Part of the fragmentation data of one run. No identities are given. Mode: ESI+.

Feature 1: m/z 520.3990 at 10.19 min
strong (>30%): 250.144 520.400
medium (5-30%): 149.098 181.120 190.121 191.106 208.134 209.114 232.133 251.148 278.139 279.142 296.150 408.274
weak (<5%): 297.154

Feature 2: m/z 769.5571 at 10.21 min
strong (>30%): 184.072 334.163 352.175 408.236
medium (5-30%): 185.077 288.163 295.122 306.164 332.152 335.168 353.179 409.245 625.530 714.500 766.575 767.501
weak (<5%): 242.151 307.175 316.155 464.295 766.478

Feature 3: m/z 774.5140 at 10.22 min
strong (>30%): 774.510
medium (5-30%): 334.163 385.273 714.488 772.500
weak (<5%): 184.073 242.151 249.120 279.122 288.159 289.162 295.116 297.134 303.226 306.170 316.157 335.170 351.179 352.172 353.175 386.280 408.242 429.088 482.303 525.347 576.498 602.370 654.473 662.384 696.501 712.471 715.488 716.493 729.477 771.505 771.562

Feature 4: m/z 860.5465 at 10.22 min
strong (>30%): 860.547
medium (5-30%): 378.186 800.512 858.526
weak (<5%): 123.107 177.079 184.074 242.950 291.124 314.174 315.181 331.150 333.186 342.174 360.180 361.180 375.250 376.178 379.198 382.173 415.165 423.171 434.254 519.274 527.299 563.225 564.394 581.244 607.399 666.469 725.536 782.545 801.528 856.560 856.609 857.569

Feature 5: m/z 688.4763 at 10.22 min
strong (>30%): 688.477
medium (5-30%): 251.091 308.146 576.351 610.470 628.467 686.455
weak (<5%): 175.107 181.966 184.074 205.086 223.093 225.113 232.146 234.152 253.109 290.133 309.156 323.219 326.157 327.177 337.272 389.277 405.227 460.253 517.319 549.486 574.333 577.359 579.308 626.448 629.446 630.451 631.419 632.440 686.510

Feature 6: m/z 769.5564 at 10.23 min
strong (>30%): 184.073 334.165 352.175
medium (5-30%): 185.077 288.159 306.171 316.160 332.155 335.170 350.157 353.179 390.223 408.240 409.242 766.573 767.574
weak (<5%): 124.998 362.237 370.180 766.480 767.522

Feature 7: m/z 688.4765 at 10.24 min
strong (>30%): 688.473
medium (5-30%): 251.093 253.106 308.151 309.157 576.349 628.457 686.454
weak (<5%): 161.097 184.074 205.088 207.105 223.094 234.151 235.150 244.133 254.108 269.099 275.089 289.106 325.165 341.234 364.221 365.206 381.226 460.265 514.309 516.324 572.405 573.406 574.335 579.310 626.440 629.457 631.419 632.447

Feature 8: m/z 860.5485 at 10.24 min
strong (>30%): 860.548
medium (5-30%): 378.190 415.170 858.541
weak (<5%): 133.058 138.055 184.077 262.948 268.182 314.172 324.160 333.136 333.183 342.175 360.177 379.180 382.164 396.208 421.200 440.221 467.214 494.265 495.275 527.295 532.271 611.380 666.478 726.557 782.537 783.550 794.522 798.516 800.523 801.525 856.588 857.567

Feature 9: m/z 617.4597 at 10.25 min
strong (>30%): 177.089
medium (5-30%): 178.088 193.120 265.176 281.169 309.201 337.235 345.223 441.320 615.472

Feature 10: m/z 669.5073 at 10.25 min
strong (>30%): 208.132 250.145 251.146 294.134 306.207
medium (5-30%): 100.112 165.092 182.084 205.090 210.072 228.085 248.125 251.092 256.160 276.131 284.154 294.174 294.208 295.143 308.148 311.294 312.155 322.198 339.228 340.214 350.194 382.214 396.278 406.257 415.294 452.349 507.416 564.467 610.453 667.502 669.509

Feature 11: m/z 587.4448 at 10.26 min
strong (>30%): 177.088 193.120 211.060
medium (5-30%): 137.059 147.043 165.055 178.092 183.064 193.051 194.123 212.064 213.074 237.146 281.172 309.205 335.218 337.234 338.240 441.320
weak (<5%): 149.059 179.107 194.055 419.237 479.255

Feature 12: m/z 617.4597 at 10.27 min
strong (>30%): 177.088
medium (5-30%): 178.092 193.120 265.185 281.173 309.201 337.234 345.218 441.320 615.468
weak (<5%): 325.233 373.209

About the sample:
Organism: Homo sapiens
Acquired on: maXis
Study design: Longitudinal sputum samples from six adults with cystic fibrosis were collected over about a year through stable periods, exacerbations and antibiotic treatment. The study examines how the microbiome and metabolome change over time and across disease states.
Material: sputum
Extract: ethyl acetate and methanol
Clinical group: cystic fibrosis
Method: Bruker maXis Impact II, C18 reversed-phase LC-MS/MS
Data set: Longitudinal CF Sputum Samples
Repository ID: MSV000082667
